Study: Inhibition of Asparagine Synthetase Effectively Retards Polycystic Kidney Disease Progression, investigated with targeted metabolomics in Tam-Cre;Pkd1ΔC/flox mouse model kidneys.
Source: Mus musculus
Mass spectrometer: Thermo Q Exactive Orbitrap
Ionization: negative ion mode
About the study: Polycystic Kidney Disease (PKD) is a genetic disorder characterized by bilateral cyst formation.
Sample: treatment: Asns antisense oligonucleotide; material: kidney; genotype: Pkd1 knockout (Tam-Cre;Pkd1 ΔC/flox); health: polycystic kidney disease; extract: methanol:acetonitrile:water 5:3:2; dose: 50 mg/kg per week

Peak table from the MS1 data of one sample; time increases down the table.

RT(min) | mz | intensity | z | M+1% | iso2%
0.76 | 646.898 | 9.0e4 | - | - | -
0.76 | 228.105 | 8.9e4 | - | - | -
0.76 | 137.036 | 8.6e4 | - | - | -
0.76 | 712.926 | 8.6e4 | - | - | -
0.76 | 832.906 | 6.5e4 | - | - | -
0.76 | 238.994 | 6.4e5 | - | - | -
0.76 | 442.993 | 3.6e5 | - | - | -
0.76 | 316.984 | 2.6e5 | - | - | -
0.76 | 255.107 | 2.3e5 | - | - | -
0.76 | 644.939 | 2.2e5 | - | - | -
0.76 | 592.926 | 2.1e5 | - | - | -
0.76 | 494.949 | 2.0e5 | - | - | -
0.76 | 307.985 | 1.9e5 | - | - | -
0.76 | 308.980 | 1.9e5 | - | - | -
0.76 | 234.981 | 1.9e5 | - | - | -
0.76 | 496.964 | 1.6e5 | - | - | -
0.76 | 642.981 | 1.5e5 | - | - | -
0.76 | 495.006 | 1.5e5 | - | - | -
0.76 | 502.975 | 1.2e5 | - | - | -
0.76 | 546.962 | 1.1e5 | - | - | -
0.76 | 389.154 | 9.4e4 | - | - | -
0.76 | 682.915 | 8.9e4 | - | - | -
0.76 | 174.108 | 8.9e4 | - | - | -
0.76 | 489.084 | 8.7e4 | - | - | -
0.76 | 770.948 | 8.3e4 | - | - | -
0.76 | 592.983 | 7.8e4 | - | - | -
0.76 | 406.917 | 7.5e4 | - | - | -
0.76 | 400.946 | 7.1e4 | - | - | -
0.76 | 904.964 | 7.0e4 | - | - | -
0.77 | 181.009 | 6.8e5 | - | - | -
0.77 | 345.016 | 6.3e5 | - | - | -
0.77 | 263.012 | 5.4e5 | - | - | -
0.77 | 331.000 | 5.3e5 | - | - | -
0.77 | 360.989 | 5.1e5 | - | - | -
0.77 | 428.977 | 4.1e5 | - | - | -
0.77 | 248.997 | 3.9e5 | - | - | -
0.77 | 427.019 | 3.4e5 | - | - | -
0.77 | 413.003 | 3.2e5 | - | - | -
0.77 | 576.952 | 2.9e5 | - | - | -
0.77 | 113.022 | 2.4e5 | - | - | -
0.77 | 524.995 | 2.3e5 | - | - | -
0.77 | 404.998 | 2.3e5 | - | - | -
0.77 | 590.968 | 2.3e5 | - | - | -
0.77 | 658.955 | 2.1e5 | - | - | -
0.77 | 569.968 | 2.1e5 | - | - | -
0.77 | 660.913 | 2.0e5 | - | - | -
0.77 | 508.965 | 2.0e5 | - | - | -
0.77 | 516.951 | 1.9e5 | - | - | -
0.77 | 672.971 | 1.8e5 | - | - | -
0.77 | 410.987 | 1.7e5 | - | - | -
0.77 | 726.943 | 1.7e5 | - | - | -
0.77 | 488.959 | 1.6e5 | - | - | -
0.77 | 606.942 | 1.6e5 | - | - | -
0.77 | 540.971 | 1.5e5 | - | - | -
0.77 | 560.978 | 1.5e5 | - | - | -
0.77 | 492.990 | 1.3e5 | - | - | -
0.77 | 509.022 | 1.3e5 | - | - | -
0.77 | 754.973 | 1.3e5 | - | - | -
0.77 | 328.984 | 1.2e5 | - | - | -
0.77 | 574.993 | 1.1e5 | - | - | -
0.77 | 638.950 | 1.1e5 | - | - | -
0.77 | 338.969 | 1.0e5 | - | - | -
0.77 | 474.904 | 9.6e4 | - | - | -
0.77 | 229.060 | 9.1e4 | - | - | -
0.77 | 179.071 | 8.1e4 | - | - | -
0.77 | 704.919 | 7.9e4 | - | - | -
0.77 | 836.976 | 7.0e4 | - | - | -
0.77 | 920.938 | 7.0e4 | - | - | -
0.77 | 352.945 | 6.8e4 | - | - | -
0.77 | 322.955 | 4.0e5 | - | - | -
0.77 | 224.978 | 3.9e5 | - | - | -
0.77 | 562.936 | 2.2e5 | - | - | -
0.77 | 396.972 | 2.0e5 | - | - | -
0.77 | 570.923 | 2.0e5 | - | - | -
0.77 | 742.916 | 1.9e5 | - | - | -
0.77 | 210.963 | 1.8e5 | - | - | -
0.77 | 398.988 | 1.7e5 | - | - | -
0.77 | 690.903 | 1.4e5 | - | - | -
0.77 | 478.975 | 1.4e5 | - | - | -
0.77 | 526.954 | 1.4e5 | - | - | -
0.77 | 688.945 | 1.1e5 | - | - | -
0.77 | 512.939 | 1.1e5 | - | - | -
0.77 | 838.935 | 1.1e5 | - | - | -
0.77 | 302.969 | 1.0e5 | - | - | -
0.77 | 758.890 | 7.7e4 | - | - | -
0.78 | 346.974 | 4.4e5 | - | - | -
0.78 | 166.994 | 3.7e5 | - | - | -
0.78 | 278.986 | 2.8e5 | - | - | -
0.78 | 458.967 | 2.8e5 | - | - | -
0.78 | 444.951 | 2.5e5 | - | - | -
0.78 | 376.963 | 2.0e5 | - | - | -
0.78 | 308.940 | 1.7e5 | - | - | -
0.78 | 187.010 | 1.5e5 | - | - | -
0.78 | 376.927 | 1.5e5 | - | - | -
0.78 | 578.910 | 1.5e5 | - | - | -
0.78 | 426.961 | 1.4e5 | - | - | -
0.78 | 608.900 | 1.2e5 | - | - | -
0.78 | 676.887 | 1.1e5 | - | - | -
0.78 | 622.915 | 9.7e4 | - | - | -
0.78 | 594.884 | 9.6e4 | - | - | -
0.78 | 542.929 | 9.4e4 | - | - | -
0.78 | 526.896 | 7.6e4 | - | - | -
0.78 | 460.926 | 7.3e4 | - | - | -
0.78 | 264.971 | 2.8e5 | - | - | -
0.78 | 362.948 | 2.1e5 | - | - | -
0.78 | 332.958 | 2.0e5 | - | - | -
0.78 | 510.923 | 1.8e5 | - | - | -
0.78 | 246.981 | 1.8e5 | - | - | -
0.78 | 144.973 | 1.6e5 | - | - | -
0.78 | 412.946 | 1.5e5 | - | - | -
0.78 | 344.958 | 1.3e5 | - | - | -
0.78 | 430.935 | 1.3e5 | - | - | -
0.78 | 496.907 | 1.3e5 | - | - | -
0.78 | 93.021 | 1.2e5 | - | - | -
0.78 | 280.945 | 1.1e5 | - | - | -
0.78 | 294.960 | 1.0e5 | - | - | -
0.78 | 442.935 | 1.0e5 | - | - | -
0.78 | 348.932 | 1.0e5 | - | - | -
0.78 | 428.920 | 9.9e4 | - | - | -
0.78 | 580.869 | 9.2e4 | - | - | -
0.78 | 564.894 | 9.1e4 | - | - | -
0.78 | 416.920 | 7.1e4 | - | - | -
0.78 | 466.917 | 6.5e4 | - | - | -
0.79 | 128.960 | 7.1e5 | - | - | -
0.79 | 330.943 | 1.9e5 | - | - | -
0.79 | 262.955 | 1.8e5 | - | - | -
0.79 | 114.980 | 1.6e5 | - | - | -
0.79 | 326.111 | 1.5e5 | - | - | -
0.79 | 316.927 | 1.5e5 | - | - | -
0.79 | 398.930 | 1.2e5 | - | - | -
0.79 | 152.978 | 1.2e5 | - | - | -
0.79 | 250.955 | 1.2e5 | - | - | -
0.79 | 196.983 | 1.2e5 | - | - | -
0.79 | 283.029 | 1.1e5 | - | - | -
0.79 | 314.969 | 1.0e5 | - | - | -
0.79 | 346.917 | 9.3e4 | - | - | -
0.79 | 382.956 | 9.0e4 | - | - | -
0.79 | 414.904 | 9.0e4 | - | - | -
0.79 | 370.935 | 8.2e4 | - | - | -
0.79 | 482.891 | 7.6e4 | - | - | -
0.79 | 278.929 | 7.5e4 | - | - | -
0.79 | 318.943 | 7.4e4 | - | - | -
0.79 | 84.991 | 5.1e5 | - | - | -
0.79 | 201.025 | 3.8e5 | - | - | -
0.79 | 248.939 | 2.7e5 | - | - | -
0.79 | 232.966 | 2.5e5 | - | - | -
0.79 | 218.950 | 1.6e5 | - | - | -
0.79 | 264.913 | 1.1e5 | - | - | -
0.79 | 332.901 | 9.0e4 | - | - | -
0.79 | 300.953 | 8.7e4 | - | - | -
0.79 | 100.965 | 8.4e4 | - | - | -
0.79 | 384.914 | 7.7e4 | - | - | -
0.79 | 302.911 | 7.3e4 | - | - | -
0.79 | 182.968 | 7.1e4 | - | - | -
0.80 | 234.924 | 2.0e5 | - | - | -
0.80 | 288.932 | 8.9e4 | - | - | -
0.80 | 281.108 | 8.8e4 | - | - | -
0.80 | 205.035 | 7.9e4 | - | - | -
0.80 | 269.013 | 7.2e4 | - | - | -
0.80 | 250.898 | 6.9e4 | - | - | -
0.80 | 272.958 | 6.5e4 | - | - | -
0.80 | 190.955 | 1.2e5 | - | - | -
0.80 | 220.945 | 9.7e4 | - | - | -
0.80 | 206.929 | 1.3e5 | - | - | -
0.80 | 172.994 | 1.2e5 | - | - | -
0.80 | 204.971 | 9.5e4 | - | - | -
0.80 | 272.901 | 6.5e4 | - | - | -
0.81 | 201.026 | 3.6e5 | 1 | 9 | -
0.81 | 187.010 | 3.5e5 | - | - | -
0.83 | 78.919 | 3.9e5 | - | - | -
0.84 | 187.010 | 3.2e5 | - | - | -
0.84 | 115.051 | 1.6e5 | - | - | -
0.85 | 89.024 | 3.9e5 | - | - | -
0.85 | 75.009 | 3.8e5 | - | - | -
0.85 | 172.994 | 1.4e5 | - | - | -
0.86 | 111.020 | 1.6e5 | - | - | -
0.86 | 203.997 | 1.2e5 | - | - | -
0.86 | 120.032 | 1.0e5 | - | - | -
0.87 | 201.026 | 2.9e5 | - | - | -
0.87 | 135.031 | 2.3e5 | - | - | -
0.87 | 248.054 | 9.0e4 | - | - | -
0.88 | 243.062 | 3.5e5 | 1 | 8 | -
0.88 | 279.039 | 8.0e4 | - | - | -
0.88 | 137.036 | 7.3e4 | - | - | -
0.88 | 170.080 | 7.0e4 | - | - | -
0.88 | 218.997 | 6.7e4 | - | - | -
0.88 | 83.025 | 7.7e5 | - | - | -
0.88 | 78.919 | 4.3e5 | - | - | -
0.88 | 198.075 | 2.3e5 | 1 | 7 | -
0.88 | 172.994 | 1.6e5 | - | - | -
0.88 | 212.090 | 1.3e5 | - | - | -
0.88 | 95.025 | 9.0e4 | - | - | -
0.88 | 214.049 | 6.9e4 | - | - | -
0.88 | 258.182 | 6.7e4 | - | - | -
0.89 | 158.082 | 1.4e5 | - | - | -
0.89 | 116.929 | 7.6e5 | - | - | -
0.89 | 134.895 | 1.6e5 | - | - | -
0.91 | 187.010 | 3.5e5 | - | - | -
0.91 | 194.906 | 2.6e5 | - | - | -
0.91 | 121.030 | 9.1e4 | - | - | -
